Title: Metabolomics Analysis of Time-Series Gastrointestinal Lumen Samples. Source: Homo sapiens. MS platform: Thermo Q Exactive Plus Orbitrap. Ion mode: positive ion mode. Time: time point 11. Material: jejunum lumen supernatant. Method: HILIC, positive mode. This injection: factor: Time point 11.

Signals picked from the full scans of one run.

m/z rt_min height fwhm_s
210.1706 1.28 8.3e5 2
60.0447 1.29 7.4e5 9
214.1487 1.29 5.4e5 16
252.0543 1.30 7.7e5 2
216.1961 1.30 7.5e5 2
514.1390 1.30 5.8e5 2
591.3184 1.30 5.3e5 4
207.1421 1.30 5.1e5 2
124.0396 1.30 4.4e5 2
165.1125 1.30 4.3e5 2
451.1027 1.31 1.1e6 2
434.0761 1.32 2.2e6 4
329.1326 1.32 1.0e6 4
417.0495 1.33 1.2e6 2
102.1280 1.33 1.4e6 12
272.2228 1.33 7.1e5 2
271.1118 1.34 1.8e6 2
141.0007 1.35 2.6e6 34
74.0966 1.35 2.2e6 10
77.0388 1.35 1.8e6 24
88.1123 1.35 8.4e5 20
214.0333 1.35 6.8e5 9
354.1191 1.36 2.9e6 2
337.0925 1.36 1.9e6 2
163.0393 1.36 1.1e6 2
209.0928 1.36 4.9e5 2
884.1717 1.36 4.7e5 2
144.0659 1.37 2.6e6 2
60.0447 1.37 8.0e5 11
144.1022 1.37 5.3e5 5
265.0496 1.38 3.2e6 2
168.0659 1.38 1.8e6 2
293.0810 1.38 5.4e5 2
374.1277 1.40 4.4e5 2
162.0553 1.41 2.5e6 2
242.0124 1.41 1.0e6 2
337.0926 1.42 8.0e5 3
422.0761 1.43 1.1e6 3
198.0589 1.43 1.1e6 2
322.1673 1.44 1.5e6 2
294.1360 1.44 1.1e6 2
370.0964 1.44 6.5e5 2
405.0494 1.44 4.4e5 3
438.3586 1.46 1.2e6 2
230.1756 1.47 2.5e6 2
212.1652 1.47 2.0e6 2
451.1027 1.47 1.0e6 2
275.2335 1.47 9.5e5 2
214.1454 1.47 4.9e5 8
412.2450 1.48 2.4e6 2
457.3030 1.48 1.0e6 2
124.0760 1.49 4.6e5 4
88.0759 1.50 2.8e6 5
260.0230 1.50 1.2e6 2
163.0393 1.50 9.6e5 2
449.0760 1.50 7.4e5 2
254.0100 1.50 5.5e5 2
216.1600 1.51 3.1e6 2
110.0603 1.51 1.5e6 2
180.0659 1.51 1.3e6 2
277.0861 1.51 1.1e6 2
261.2180 1.51 8.0e5 2
319.1294 1.51 7.6e5 4
169.0976 1.51 5.8e5 2
273.0548 1.51 5.5e5 2
253.1341 1.51 4.7e5 3
213.0765 1.51 4.4e5 2
348.2754 1.51 2.0e6 2
593.3350 1.51 1.8e6 2
497.3485 1.51 1.3e6 2
289.1190 1.51 1.1e6 6
465.3042 1.51 1.0e6 2
448.0919 1.51 8.2e5 2
227.0919 1.51 7.6e5 4
510.3436 1.51 7.3e5 2
195.1383 1.51 6.2e5 2
213.1489 1.51 5.5e5 2
295.2274 1.51 5.0e5 2
493.3170 1.51 4.9e5 3
195.1135 1.51 4.6e5 2
595.3504 1.52 1.4e6 2
202.1443 1.52 1.4e6 2
443.3015 1.52 1.4e6 2
495.3328 1.52 1.1e6 2
223.1697 1.52 9.0e5 2
479.3380 1.52 7.6e5 2
599.2871 1.52 6.9e5 2
469.3171 1.52 6.5e5 2
255.1599 1.52 6.4e5 2
486.3441 1.52 6.1e5 2
477.3225 1.52 5.9e5 2
331.1296 1.52 5.5e5 2
237.1490 1.52 5.2e5 2
239.1646 1.52 5.1e5 2
221.1540 1.52 5.0e5 3
219.1387 1.52 5.0e5 2
441.2859 1.52 4.8e5 2
451.3068 1.52 4.7e5 3
460.3283 1.52 4.5e5 2
245.1390 1.52 4.4e5 2
478.1983 1.52 4.4e5 2
482.3123 1.52 4.3e5 3
484.3283 1.52 4.3e5 2
597.3661 1.53 1.1e6 1
333.1453 1.53 1.0e6 3
305.1867 1.53 8.1e5 1
301.1191 1.53 6.4e5 3
523.3643 1.53 6.4e5 3
530.3701 1.53 5.1e5 3
513.3437 1.53 5.0e5 2
142.1230 1.54 3.2e6 2
144.1023 1.54 2.0e6 2
303.1711 1.54 1.7e6 2
124.1124 1.54 1.5e6 1
153.0914 1.54 1.0e6 2
88.1123 1.54 9.4e5 7
152.1073 1.54 8.5e5 3
236.0923 1.54 7.8e5 2
107.0858 1.54 7.7e5 2
180.1023 1.54 7.7e5 2
125.0964 1.54 6.9e5 2
291.1711 1.54 6.2e5 2
126.0916 1.54 4.8e5 2
135.0807 1.54 4.4e5 2
299.1398 1.55 1.8e6 2
210.1107 1.55 8.8e5 2
399.2288 1.55 4.5e5 2
102.1280 1.55 1.4e6 6
123.0555 1.55 7.8e5 2
397.2131 1.55 5.1e5 2
245.0886 1.56 7.9e5 2
97.0399 1.57 1.4e6 2
468.2827 1.58 1.4e6 3
60.0447 1.58 1.2e6 5
86.0602 1.58 8.2e5 2
513.3408 1.58 6.1e5 3
61.0400 1.59 4.7e5 5
88.0759 1.60 3.1e6 7
214.1466 1.60 5.4e5 2
88.1123 1.62 9.4e5 11
214.0315 1.63 5.4e5 12
181.0724 1.64 7.6e5 3
280.0492 1.64 6.1e5 4
74.0966 1.64 2.0e6 8
212.1499 1.65 2.0e6 3
240.1811 1.65 1.3e6 3
61.0400 1.65 4.7e5 36
434.0762 1.66 5.2e5 4
88.0759 1.67 2.9e6 5
79.0214 1.68 1.3e6 2
214.0302 1.68 5.7e5 4
279.0652 1.69 1.9e6 4
239.1494 1.70 2.2e6 3
102.1279 1.70 1.3e6 4
256.1760 1.70 1.3e6 3
182.0817 1.70 1.3e6 4
152.0709 1.71 3.0e6 2
101.0793 1.71 6.7e5 7
254.0099 1.71 6.1e5 5
322.1438 1.71 5.2e5 5
484.1283 1.71 4.6e5 3
196.1551 1.72 2.2e6 2
89.0599 1.72 1.1e6 3
277.0860 1.72 7.8e5 5
133.0862 1.72 5.2e5 2
60.0447 1.72 8.1e5 9
285.1451 1.72 4.9e5 11
74.0966 1.73 1.9e6 7
299.1608 1.73 8.6e5 11
299.1399 1.73 6.3e5 7
301.1190 1.73 5.3e5 7
300.2024 1.74 8.8e5 3
170.1179 1.74 8.2e5 5
102.1280 1.75 1.3e6 8
214.1058 1.75 4.6e5 39
188.1285 1.75 4.5e5 4
522.0746 1.75 1.8e6 3
325.1766 1.75 5.6e5 9
332.3320 1.76 1.3e6 2
88.1123 1.76 8.6e5 3
214.1488 1.76 5.9e5 6
101.0793 1.77 6.0e5 4
118.0865 1.77 6.0e5 3
344.2289 1.78 6.7e5 3
88.0759 1.80 2.9e6 4
304.3006 1.80 1.3e6 2
271.0820 1.80 4.7e5 2
151.0968 1.81 3.1e6 5
396.1121 1.81 1.7e6 6
156.1023 1.81 8.5e5 7
174.1130 1.81 5.8e5 7
279.0652 1.82 8.7e5 6
213.0988 1.82 8.0e5 11
276.1195 1.82 7.0e5 2
388.2551 1.82 5.5e5 3
219.1709 1.82 4.6e5 7
259.0932 1.82 4.4e5 2
262.0387 1.83 1.6e6 6
77.0388 1.83 1.3e6 3
239.1493 1.83 4.4e5 4
